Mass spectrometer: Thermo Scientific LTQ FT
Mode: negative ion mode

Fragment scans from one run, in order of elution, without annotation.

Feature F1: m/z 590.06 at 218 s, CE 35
Peak m/z | INTENSITY
448.92 | 1000
522.91 | 978
304.06 | 809
531.86 | 740
207.02 | 688
532.97 | 254
520.44 | 226
305.24 | 201
522.13 | 199
449.93 | 171
542.60 | 166
543.84 | 129
496.84 | 129
365.32 | 114
218.90 | 85
544.58 | 80
366.86 | 66
370.24 | 65
369.10 | 59
347.89 | 55
507.64 | 50
331.14 | 46
390.87 | 44
322.89 | 38
476.26 | 37
348.57 | 36
358.66 | 33
571.67 | 32

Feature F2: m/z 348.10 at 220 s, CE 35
Peak m/z | INTENSITY
304.00 | 1000
207.00 | 966
290.88 | 355
305.02 | 82
208.09 | 50
278.95 | 48

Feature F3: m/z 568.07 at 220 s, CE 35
Peak m/z | INTENSITY
347.84 | 1000
207.05 | 218
304.11 | 177
500.71 | 104
521.77 | 84
510.98 | 80
508.98 | 56
520.59 | 52
432.63 | 49
498.49 | 46
218.94 | 38
522.71 | 34
499.88 | 31

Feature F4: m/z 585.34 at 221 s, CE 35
Peak m/z | INTENSITY
367.16 | 1000
409.36 | 322
516.68 | 161
368.28 | 130
235.06 | 87
539.03 | 80
539.81 | 71
526.65 | 69
495.14 | 55
217.24 | 52
349.27 | 48
566.80 | 47
363.90 | 41
567.79 | 36

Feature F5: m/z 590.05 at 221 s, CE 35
Peak m/z | INTENSITY
448.86 | 1000
304.11 | 771
531.86 | 739
522.83 | 707
206.98 | 495
522.19 | 333
544.80 | 221
532.84 | 208
520.60 | 184
542.66 | 151
496.94 | 150
543.86 | 144
449.91 | 117
526.93 | 94
304.99 | 85
350.30 | 62
452.30 | 61
454.57 | 61
570.79 | 57
365.29 | 55
290.88 | 53
572.94 | 48
500.77 | 44
545.70 | 44
278.77 | 43
464.01 | 42
371.29 | 40
348.31 | 38

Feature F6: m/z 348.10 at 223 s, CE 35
Peak m/z | INTENSITY
206.97 | 1000
304.04 | 975
290.80 | 354
305.00 | 59
278.85 | 55
303.38 | 44
208.08 | 33

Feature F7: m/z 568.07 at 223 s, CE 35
Peak m/z | INTENSITY
347.89 | 1000
207.12 | 167
304.14 | 163
498.65 | 89
499.87 | 68
510.93 | 66
508.78 | 65
521.68 | 54
348.90 | 41
522.79 | 40
524.49 | 38

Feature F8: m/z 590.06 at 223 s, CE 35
Peak m/z | INTENSITY
448.85 | 1000
522.82 | 891
304.01 | 747
531.88 | 544
206.96 | 520
543.93 | 440
449.88 | 286
522.00 | 229
520.77 | 208
544.88 | 186
542.69 | 148
496.72 | 117
533.00 | 114
305.11 | 102
208.08 | 85
462.81 | 84
571.00 | 79
519.90 | 74
452.42 | 73
545.51 | 68
370.61 | 66
424.41 | 59
349.05 | 59
348.11 | 58
566.17 | 51
411.34 | 51
218.65 | 49
453.07 | 49

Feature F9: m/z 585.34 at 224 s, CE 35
Peak m/z | INTENSITY
367.19 | 1000
409.26 | 177
368.13 | 158
538.80 | 119
518.72 | 96
517.97 | 88
516.74 | 74
537.78 | 65
214.97 | 62
235.09 | 55
363.35 | 42
539.44 | 42
515.67 | 35
349.32 | 34
561.22 | 33
448.60 | 30

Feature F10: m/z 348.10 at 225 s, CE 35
Peak m/z | INTENSITY
304.04 | 1000
206.99 | 953
290.85 | 368
278.91 | 53
305.08 | 46

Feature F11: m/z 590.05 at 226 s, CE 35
Peak m/z | INTENSITY
304.11 | 1000
523.01 | 890
206.97 | 875
531.85 | 708
448.81 | 568
522.20 | 546
532.99 | 251
305.00 | 222
520.74 | 216
542.54 | 186
450.05 | 184
543.36 | 165
544.35 | 163
519.78 | 124
545.98 | 121
462.78 | 120
464.63 | 104
496.92 | 103
460.93 | 94
454.91 | 91
369.59 | 81
347.08 | 73
497.75 | 72
208.13 | 64
414.89 | 60
287.20 | 57
370.69 | 57
453.03 | 55

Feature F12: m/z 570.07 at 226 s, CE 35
Peak m/z | INTENSITY
347.87 | 1000
348.89 | 521
207.05 | 243
502.69 | 141
304.09 | 126
510.87 | 114
349.96 | 107
500.84 | 103
522.76 | 98
523.69 | 92
347.24 | 79
550.65 | 70
512.72 | 66
501.68 | 53
524.75 | 51
432.74 | 47
326.52 | 43
305.06 | 41

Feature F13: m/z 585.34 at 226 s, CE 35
Peak m/z | INTENSITY
367.22 | 1000
409.05 | 231
368.27 | 203
516.69 | 113
539.86 | 104
518.67 | 94
349.20 | 69
538.00 | 64
410.13 | 63
542.43 | 58
515.87 | 55
537.38 | 45
538.78 | 42
565.70 | 35
566.65 | 35
421.20 | 30

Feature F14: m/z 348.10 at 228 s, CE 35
Peak m/z | INTENSITY
206.97 | 1000
304.05 | 972
290.83 | 378
305.11 | 74
208.10 | 49
278.94 | 47

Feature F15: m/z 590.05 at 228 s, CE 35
Peak m/z | INTENSITY
304.09 | 1000
448.82 | 982
522.90 | 624
531.90 | 594
207.11 | 517
522.17 | 304
449.93 | 266
532.91 | 205
542.84 | 193
520.71 | 171
452.79 | 139
519.96 | 129
544.89 | 126
546.03 | 115
305.10 | 106
462.87 | 102
541.75 | 94
453.96 | 88
208.08 | 77
348.95 | 74
543.82 | 69
290.60 | 68
529.03 | 64
242.07 | 62
347.10 | 58
528.08 | 57
464.92 | 55
454.82 | 42

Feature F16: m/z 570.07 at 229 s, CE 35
Peak m/z | INTENSITY
347.80 | 1000
348.91 | 393
207.05 | 229
502.94 | 223
304.06 | 120
524.71 | 109
500.71 | 104
522.94 | 79
350.05 | 64
305.23 | 64
510.47 | 60
208.11 | 51
501.79 | 50
526.95 | 47
432.55 | 39
523.56 | 39
511.10 | 38

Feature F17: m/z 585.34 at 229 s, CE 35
Peak m/z | INTENSITY
367.19 | 1000
409.24 | 269
368.18 | 176
538.73 | 134
539.73 | 114
516.75 | 89
537.81 | 88
515.83 | 87
235.05 | 86
518.73 | 56
517.69 | 51
349.13 | 48
365.16 | 46
495.77 | 38
524.95 | 37
422.18 | 31

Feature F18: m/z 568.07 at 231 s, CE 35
Peak m/z | INTENSITY
347.82 | 1000
304.06 | 188
207.08 | 174
508.80 | 118
521.90 | 98
500.12 | 90
520.97 | 61
501.02 | 49
550.68 | 48
348.96 | 43
325.05 | 43
510.93 | 42
498.95 | 40
498.28 | 40
522.79 | 37
218.89 | 37

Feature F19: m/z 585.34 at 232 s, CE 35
Peak m/z | INTENSITY
367.20 | 1000
409.23 | 229
539.86 | 185
368.26 | 127
235.14 | 99
516.74 | 85
517.94 | 77
216.81 | 72
566.77 | 67
542.63 | 66
538.66 | 50
540.94 | 50
236.10 | 38
215.13 | 36
516.01 | 36
342.82 | 35
562.61 | 31

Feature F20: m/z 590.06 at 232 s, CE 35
Peak m/z | INTENSITY
448.81 | 1000
522.94 | 640
304.05 | 610
531.82 | 470
522.11 | 384
206.97 | 295
542.77 | 158
544.50 | 126
462.78 | 120
452.88 | 105
496.90 | 75
541.93 | 65
520.72 | 65
570.66 | 64
532.91 | 62
369.27 | 57
498.08 | 55
543.49 | 54
366.82 | 51
460.70 | 50
464.66 | 48
571.47 | 47
545.52 | 46
508.29 | 42
504.64 | 39
345.49 | 38
370.03 | 35
321.80 | 34

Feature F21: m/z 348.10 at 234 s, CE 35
Peak m/z | INTENSITY
304.01 | 1000
206.98 | 994
290.85 | 365
305.12 | 75
208.06 | 45
278.84 | 45

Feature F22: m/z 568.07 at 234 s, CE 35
Peak m/z | INTENSITY
347.84 | 1000
207.07 | 229
304.09 | 154
521.78 | 87
511.06 | 80
508.93 | 64
500.29 | 61
520.78 | 60
430.89 | 58
500.94 | 58
522.83 | 57
218.95 | 54
499.04 | 37

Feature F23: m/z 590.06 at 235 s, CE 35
Peak m/z | INTENSITY
522.80 | 1000
448.82 | 938
531.94 | 787
304.15 | 764
207.03 | 705
542.66 | 353
543.93 | 344
521.80 | 299
541.77 | 205
449.86 | 185
462.94 | 184
520.64 | 163
532.95 | 159
496.68 | 153
348.94 | 149
545.09 | 142
460.79 | 105
497.85 | 96
572.83 | 86
464.94 | 72
207.97 | 68
533.78 | 65
305.24 | 64
519.90 | 64
530.41 | 61
330.61 | 57
527.95 | 57
347.77 | 56

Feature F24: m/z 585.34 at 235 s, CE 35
Peak m/z | INTENSITY
367.12 | 1000
368.18 | 207
539.82 | 164
409.09 | 164
517.00 | 151
515.95 | 140
538.99 | 70
235.15 | 67
349.04 | 57
410.27 | 52
565.74 | 43
447.89 | 38
515.18 | 35
421.20 | 34
525.65 | 34
537.97 | 33
449.76 | 30

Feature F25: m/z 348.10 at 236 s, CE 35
Peak m/z | INTENSITY
206.97 | 1000
304.07 | 956
290.94 | 374
278.84 | 56
305.16 | 45

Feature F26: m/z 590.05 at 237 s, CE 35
Peak m/z | INTENSITY
448.92 | 1000
531.78 | 944
303.99 | 721
522.96 | 613
206.96 | 435
522.26 | 339
543.01 | 250
543.93 | 224
462.90 | 208
532.83 | 143
570.07 | 136
520.86 | 104
541.99 | 87
370.06 | 85
544.95 | 84
452.93 | 82
305.15 | 77
523.63 | 66
449.84 | 60
438.74 | 56
567.80 | 51
239.72 | 48
528.24 | 45
436.40 | 45
496.76 | 42
368.10 | 42
503.77 | 38
493.14 | 37

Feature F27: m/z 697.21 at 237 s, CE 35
Peak m/z | INTENSITY
599.42 | 1000
347.89 | 406
592.89 | 390
640.86 | 348
653.04 | 291
650.81 | 263
629.85 | 243
619.38 | 222
206.85 | 206
601.36 | 205
638.80 | 190
628.09 | 185
600.34 | 185
652.00 | 166
575.24 | 148
541.04 | 128
537.94 | 122
654.12 | 120
620.27 | 114
639.80 | 112
637.84 | 92
626.95 | 92
538.82 | 78
593.98 | 74
663.73 | 68
493.98 | 66
305.01 | 64
304.09 | 56

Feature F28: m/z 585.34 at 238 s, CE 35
Peak m/z | INTENSITY
367.10 | 1000
409.12 | 283
516.91 | 168
368.12 | 147
537.81 | 147
235.13 | 106
539.85 | 101
349.33 | 82
410.21 | 78
515.94 | 76
421.28 | 68
566.30 | 64
217.13 | 59
538.64 | 52
568.29 | 49
525.85 | 48
431.57 | 45
492.81 | 42
517.90 | 39
364.83 | 38
515.03 | 35
422.31 | 34
362.66 | 33
527.32 | 32
542.34 | 30

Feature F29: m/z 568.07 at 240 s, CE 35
Peak m/z | INTENSITY
347.78 | 1000
303.98 | 157
206.96 | 134
500.65 | 92
498.53 | 65
508.90 | 64
510.90 | 63
522.76 | 59
521.86 | 45
520.74 | 41
431.88 | 37
432.87 | 34

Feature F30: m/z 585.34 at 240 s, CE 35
Peak m/z | INTENSITY
367.09 | 1000
409.05 | 425
368.26 | 352
538.83 | 193
410.20 | 189
516.73 | 152
539.79 | 150
235.05 | 125
515.77 | 92
567.16 | 87
518.74 | 68
349.42 | 66
363.07 | 59
447.57 | 50
421.15 | 44
565.75 | 40
493.77 | 38
236.00 | 37
517.78 | 34
366.05 | 33
341.03 | 31

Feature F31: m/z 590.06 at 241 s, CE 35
Peak m/z | INTENSITY
522.79 | 1000
304.08 | 997
448.86 | 907
207.08 | 757
531.78 | 689
543.85 | 377
542.73 | 237
544.94 | 206
449.90 | 205
521.80 | 186
520.55 | 142
532.92 | 141
499.03 | 138
305.23 | 103
570.73 | 88
454.61 | 82
479.06 | 67
462.96 | 66
530.92 | 59
379.85 | 57
278.94 | 56
460.69 | 55
207.90 | 52
496.76 | 50
452.87 | 47
324.08 | 46
369.14 | 46
507.05 | 45

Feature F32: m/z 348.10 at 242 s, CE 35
Peak m/z | INTENSITY
303.99 | 1000
206.96 | 975
290.83 | 385
278.95 | 58
304.94 | 55

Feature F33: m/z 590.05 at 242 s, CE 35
Peak m/z | INTENSITY
448.84 | 1000
522.95 | 883
303.91 | 836
207.05 | 718
531.98 | 433
521.93 | 359
520.25 | 171
543.84 | 153
462.93 | 132
545.11 | 125
304.85 | 99
449.65 | 97
520.91 | 95
496.61 | 87
532.87 | 77
546.14 | 75
542.70 | 71
488.11 | 68
516.99 | 64
497.92 | 63
450.34 | 54
547.00 | 54
369.33 | 52
441.47 | 50
572.02 | 46
530.77 | 41
580.63 | 41
347.81 | 40

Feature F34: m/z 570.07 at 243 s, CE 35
Peak m/z | INTENSITY
347.73 | 1000
348.85 | 270
304.00 | 161
206.99 | 153
510.89 | 136
416.73 | 102
522.87 | 89
502.85 | 86
500.52 | 86
349.87 | 76
524.76 | 73
501.27 | 66
304.97 | 58
511.91 | 43
512.70 | 37
523.70 | 36
432.11 | 35
551.01 | 32

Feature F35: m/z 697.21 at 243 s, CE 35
Peak m/z | INTENSITY
599.38 | 1000
347.92 | 824
638.69 | 625
592.97 | 492
640.76 | 407
628.80 | 349
619.01 | 346
601.52 | 342
651.77 | 314
537.91 | 310
600.58 | 249
653.79 | 239
581.93 | 191
627.51 | 177
653.00 | 164
560.84 | 158
651.10 | 142
388.21 | 134
207.04 | 129
649.87 | 102
663.33 | 94
629.66 | 89
454.63 | 87
556.39 | 75
620.33 | 74
602.54 | 71
304.25 | 71
557.02 | 68

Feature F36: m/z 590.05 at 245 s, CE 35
Peak m/z | INTENSITY
448.98 | 1000
531.93 | 977
522.83 | 909
304.09 | 758
207.04 | 719
543.86 | 428
522.12 | 419
449.90 | 322
496.75 | 239
532.84 | 220
544.71 | 193
207.90 | 178
452.76 | 174
542.76 | 170
542.03 | 132
462.96 | 118
520.29 | 108
305.07 | 90
533.92 | 90
520.95 | 88
433.68 | 86
510.42 | 76
276.90 | 73
347.70 | 60
570.04 | 57
561.59 | 56
463.69 | 52
331.20 | 48

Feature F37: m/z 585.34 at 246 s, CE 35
Peak m/z | INTENSITY
367.11 | 1000
409.14 | 250
368.25 | 172
538.26 | 131
235.10 | 124
539.36 | 111
540.11 | 78
515.74 | 77
516.95 | 76
410.07 | 62
349.21 | 56
407.85 | 55
566.87 | 51
464.66 | 48
540.97 | 47
518.66 | 40
526.89 | 40
451.05 | 36
493.66 | 35
236.20 | 33
421.12 | 31
565.45 | 30

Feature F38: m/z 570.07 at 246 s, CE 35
Peak m/z | INTENSITY
347.84 | 1000
348.91 | 430
207.00 | 275
304.10 | 202
500.54 | 194
502.84 | 165
350.01 | 116
523.81 | 83
524.68 | 74
510.74 | 74
501.74 | 70
512.05 | 67
522.26 | 58
208.04 | 55
523.03 | 46
434.85 | 41
550.45 | 31
305.23 | 30

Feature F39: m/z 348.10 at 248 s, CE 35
Peak m/z | INTENSITY
206.97 | 1000
303.99 | 989
290.92 | 373
278.86 | 56
304.98 | 55

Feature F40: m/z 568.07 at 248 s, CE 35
Peak m/z | INTENSITY
347.81 | 1000
207.03 | 159
304.11 | 152
521.76 | 89
498.57 | 64
511.01 | 62
508.80 | 40
432.72 | 39
218.98 | 34

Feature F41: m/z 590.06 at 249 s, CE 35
Peak m/z | INTENSITY
522.81 | 1000
448.79 | 887
304.13 | 665
207.05 | 622
532.07 | 333
544.76 | 187
521.61 | 186
543.84 | 178
520.68 | 164
542.34 | 164
532.83 | 160
542.95 | 144
462.69 | 123
449.69 | 109
305.08 | 107
531.30 | 100
464.95 | 77
546.61 | 61
348.90 | 58
369.97 | 57
492.89 | 54
496.66 | 54
291.00 | 47
558.22 | 46
208.18 | 45
472.79 | 44
524.70 | 41
571.54 | 38

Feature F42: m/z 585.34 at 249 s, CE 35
Peak m/z | INTENSITY
367.12 | 1000
409.07 | 280
368.32 | 161
538.70 | 133
517.03 | 102
421.09 | 80
539.79 | 79
235.11 | 75
537.80 | 67
349.15 | 55
567.88 | 53
493.87 | 51
410.31 | 49
540.83 | 40
565.81 | 32
515.97 | 31

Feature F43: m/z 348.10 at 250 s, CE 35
Peak m/z | INTENSITY
304.02 | 1000
206.95 | 988
290.85 | 322
278.95 | 57
304.98 | 55
208.08 | 32

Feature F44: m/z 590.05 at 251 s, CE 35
Peak m/z | INTENSITY
522.81 | 1000
531.89 | 876
206.90 | 708
448.93 | 634
304.07 | 629
521.97 | 460
543.88 | 345
542.78 | 267
449.99 | 239
544.82 | 237
520.23 | 177
546.83 | 140
532.99 | 104
432.12 | 103
462.94 | 103
520.87 | 77
570.78 | 66
571.70 | 59
560.68 | 58
541.59 | 57
498.67 | 52
305.20 | 45
572.92 | 45
412.15 | 43
276.86 | 39
370.28 | 39
533.84 | 37
219.24 | 36

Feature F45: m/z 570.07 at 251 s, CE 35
Peak m/z | INTENSITY
347.87 | 1000
348.80 | 310
502.76 | 203
206.98 | 172
304.09 | 120
349.91 | 89
522.69 | 69
500.70 | 69
511.07 | 62
221.04 | 40
524.74 | 38
434.59 | 37
432.80 | 36
501.89 | 33
208.01 | 33
523.90 | 30

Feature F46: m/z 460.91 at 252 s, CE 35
Peak m/z | INTENSITY
402.78 | 1000
403.84 | 169
392.85 | 154
303.99 | 117
218.97 | 103
207.02 | 88
415.92 | 85
413.86 | 67
414.79 | 60
160.95 | 37
416.83 | 32
372.06 | 31
319.06 | 30

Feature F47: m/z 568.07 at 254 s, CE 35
Peak m/z | INTENSITY
347.85 | 1000
304.06 | 168
206.99 | 162
500.72 | 104
520.76 | 102
499.85 | 69
508.87 | 52
498.91 | 49
510.53 | 46
522.67 | 38
521.69 | 34

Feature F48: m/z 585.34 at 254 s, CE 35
Peak m/z | INTENSITY
367.17 | 1000
368.21 | 160
409.16 | 126
235.05 | 115
516.84 | 105
515.77 | 91
349.39 | 91
538.72 | 87
539.79 | 75
537.61 | 50
410.30 | 49
518.75 | 44
457.37 | 39
517.79 | 36
565.10 | 35
191.22 | 32

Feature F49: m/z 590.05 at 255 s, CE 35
Peak m/z | INTENSITY
448.86 | 1000
531.91 | 947
304.09 | 807
522.89 | 608
207.01 | 511
522.12 | 445
542.78 | 263
543.68 | 259
544.97 | 219
462.63 | 209
533.06 | 202
305.17 | 182
520.81 | 177
541.84 | 141
450.03 | 119
218.89 | 118
546.02 | 114
345.01 | 100
572.64 | 56
546.82 | 56
570.64 | 56
207.99 | 54
504.95 | 54
552.07 | 48
488.20 | 47
460.95 | 46
464.85 | 44
497.76 | 44

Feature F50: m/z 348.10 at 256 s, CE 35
Peak m/z | INTENSITY
206.95 | 1000
303.97 | 994
290.77 | 345
278.85 | 56
305.08 | 37

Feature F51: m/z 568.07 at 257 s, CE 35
Peak m/z | INTENSITY
347.83 | 1000
207.08 | 204
304.10 | 189
500.83 | 152
510.83 | 123
348.78 | 90
522.66 | 88
521.64 | 87
508.89 | 80
415.99 | 55
520.40 | 52
498.65 | 49
432.93 | 41
324.86 | 38
499.93 | 37
322.86 | 31
548.42 | 31
